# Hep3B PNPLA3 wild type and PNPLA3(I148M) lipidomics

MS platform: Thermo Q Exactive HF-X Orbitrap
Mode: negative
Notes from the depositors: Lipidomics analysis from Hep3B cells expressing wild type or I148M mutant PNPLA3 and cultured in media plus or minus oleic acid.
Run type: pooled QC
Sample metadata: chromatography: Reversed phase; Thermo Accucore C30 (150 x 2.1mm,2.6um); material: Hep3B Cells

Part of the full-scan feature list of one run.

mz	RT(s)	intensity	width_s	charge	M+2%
210.884	43	4.3e4	27	-	-
222.978	48	2.4e5	7	-	-
221.982	48	5.9e4	8	-	-
217.865	50	2.7e5	3	-	-
214.500	50	9.4e4	6	-	-
243.062	50	6.5e4	7	-	-
231.917	50	5.8e4	3	-	-
225.897	50	4.8e4	4	-	-
219.862	50	4.0e4	3	-	-
238.931	52	2.3e5	5	-	-
306.919	52	2.0e5	5	-	-
374.906	52	1.3e5	5	-	-
267.073	52	1.0e5	9	-	-
231.992	52	9.2e4	6	-	-
217.976	52	8.7e4	5	-	-
442.894	52	8.3e4	6	-	-
308.916	52	8.0e4	6	-	-
240.928	52	7.1e4	6	-	-
310.931	52	6.3e4	8	-	-
296.890	52	5.7e4	5	-	-
364.877	52	4.0e4	6	-	-
296.077	52	3.8e4	5	-	-
302.101	53	2.3e5	7	1	-
384.935	53	2.2e5	6	-	-
226.966	53	1.5e5	7	1	18
452.923	53	1.3e5	7	-	-
369.044	53	1.3e5	7	1	-
214.048	53	1.2e5	7	-	-
242.080	53	1.1e5	6	-	-
520.910	53	1.1e5	8	-	-
202.928	53	1.1e5	4	-	-
588.898	53	1.1e5	7	-	-
312.095	53	8.5e4	12	-	-
298.943	53	6.4e4	6	-	-
294.953	53	6.2e4	6	-	-
510.881	53	6.2e4	8	-	-
578.869	53	4.9e4	7	-	-
646.856	53	4.7e4	7	-	-
264.934	53	4.6e4	4	-	-
362.941	53	4.3e4	7	-	-
